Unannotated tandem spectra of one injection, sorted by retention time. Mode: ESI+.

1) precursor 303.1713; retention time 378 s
HIGH (> 25 %) at m/z 301.139, 301.211.
MID (5–25 %) at m/z 105.073, 107.090, 114.064, 117.075, 128.064, 129.072, 152.119, 158.161, 173.132, 183.074, 185.095, 185.906, 185.984, 194.993, 197.132, 201.167, 203.102, 217.990, 220.931, 222.110, 223.110, 226.921, 228.188, 229.054, 231.169, 233.085, 237.060, 245.150, 256.955, 257.193, 260.176, 262.863, 286.924, 287.234.

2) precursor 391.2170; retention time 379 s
HIGH (> 25 %) at m/z 131.087, 149.023, 157.104, 169.105, 189.161, 211.127, 215.001, 225.936, 235.145, 252.946, 262.096, 268.280, 275.131, 287.042, 305.177, 312.931, 313.210, 321.210, 324.152, 344.979, 345.227, 369.248, 373.233, 374.231, 388.191, 389.203, 389.266.

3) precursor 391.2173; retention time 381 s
HIGH (> 25 %) at m/z 125.967, 149.023, 150.029, 153.063, 163.151, 165.131, 167.034, 214.094, 237.115, 306.231, 315.188, 320.052, 325.219, 328.251, 329.243, 332.254, 347.908, 373.236, 374.277, 389.265.
MID (5–25 %) at m/z 107.964, 192.111, 239.128, 244.232, 249.006, 275.157, 303.075, 305.170, 317.076, 317.179, 320.155, 334.888, 353.022, 371.257, 371.300, 375.238.

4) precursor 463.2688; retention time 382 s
HIGH (> 25 %) at m/z 107.975, 109.061, 157.079, 169.120, 186.085, 188.071, 190.969, 207.105, 211.066, 213.184, 215.030, 243.123, 256.999, 289.176, 292.160, 300.941, 303.158, 305.062, 313.191, 331.170, 331.228, 332.943, 351.162, 371.369, 371.894, 373.699, 377.192, 385.233, 396.846, 416.082, 419.258, 425.185, 431.311, 432.473, 447.269, 461.241.

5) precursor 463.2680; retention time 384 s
HIGH (> 25 %) at m/z 133.097, 135.000, 159.118, 161.094, 186.085, 193.172, 204.104, 224.843, 252.310, 269.135, 270.986, 290.178, 292.139, 301.138, 305.143, 313.178, 321.082, 325.252, 329.168, 329.930, 337.168, 341.007, 365.264, 375.209, 375.286, 377.191, 379.139, 397.291, 404.185, 419.183, 419.216, 422.045, 449.308, 460.216, 461.126, 461.305.

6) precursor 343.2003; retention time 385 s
HIGH (> 25 %) at m/z 155.108, 201.150, 215.144, 227.113, 232.921, 283.172, 301.136, 335.923, 341.209.
MID (5–25 %) at m/z 127.077, 135.081, 143.078, 163.080, 169.108, 170.030, 177.125, 218.125, 230.187, 245.166, 250.141, 258.187, 261.124, 277.211, 280.200, 282.891, 298.177, 298.775, 307.123, 314.228, 323.231, 326.175, 327.203, 327.279, 338.843, 341.103, 341.274.

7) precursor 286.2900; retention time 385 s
HIGH (> 25 %) at m/z 95.085, 116.935, 133.104, 146.100, 168.116, 175.912, 185.131, 188.041, 193.117, 205.183, 215.179, 220.931, 235.155, 266.193, 267.031, 269.219, 280.123, 284.170, 284.271, 284.298, 284.329.

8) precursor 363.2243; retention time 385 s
HIGH (> 25 %) at m/z 361.233.
MID (5–25 %) at m/z 109.098, 143.076, 158.961, 169.103, 177.125, 195.118, 201.125, 211.156, 219.140, 239.191, 275.217, 289.179, 295.062, 305.052, 317.219, 323.192, 341.224, 343.222, 347.211.

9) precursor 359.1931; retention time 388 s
HIGH (> 25 %) at m/z 271.129, 278.232, 281.190, 302.992, 357.203.
MID (5–25 %) at m/z 99.084, 118.063, 123.114, 128.064, 129.129, 139.038, 157.082, 159.115, 163.077, 175.079, 217.079, 221.123, 223.116, 229.072, 229.162, 249.150, 263.128, 275.157, 275.197, 279.196, 301.144, 312.020, 317.208, 320.889, 323.164, 333.942, 340.261, 340.966, 341.216, 343.207, 357.150.

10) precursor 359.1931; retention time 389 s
HIGH (> 25 %) at m/z 119.082, 147.085, 155.093, 156.987, 204.132, 217.083, 220.931, 226.951, 229.084, 239.178, 271.169, 279.198, 280.197, 285.191, 289.904, 291.043, 299.057, 299.160, 301.133, 304.115, 343.189, 357.202, 357.281.

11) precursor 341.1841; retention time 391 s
HIGH (> 25 %) at m/z 127.111, 143.078, 159.106, 160.134, 185.128, 190.055, 199.155, 204.061, 208.100, 213.031, 227.071, 227.179, 231.167, 253.114, 263.166, 263.195, 273.084, 275.207, 279.175, 297.178, 299.160, 301.150, 301.180, 304.368, 315.149, 317.159, 321.689, 322.174, 323.200, 325.191, 327.201, 338.360, 339.125, 339.192, 339.254.

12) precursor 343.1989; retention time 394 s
HIGH (> 25 %) at m/z 141.957, 181.087, 210.151, 341.212, 341.274.
MID (5–25 %) at m/z 107.967, 123.117, 163.075, 198.989, 209.149, 211.153, 233.146, 240.232, 245.228, 253.187, 264.928, 266.177, 281.180, 286.311, 299.267, 300.159, 301.225, 304.233, 323.178, 325.205, 333.895, 341.121, 341.357.

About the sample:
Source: Cyanobacteria
Acquired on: maXis
Preparation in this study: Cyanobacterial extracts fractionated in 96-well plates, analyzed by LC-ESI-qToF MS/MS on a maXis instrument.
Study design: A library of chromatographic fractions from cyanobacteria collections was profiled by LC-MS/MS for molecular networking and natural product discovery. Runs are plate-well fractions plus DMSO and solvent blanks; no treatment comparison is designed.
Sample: method: LC-ESI-qToF MS/MS, maXis
Data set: Cyanobacteria
MassIVE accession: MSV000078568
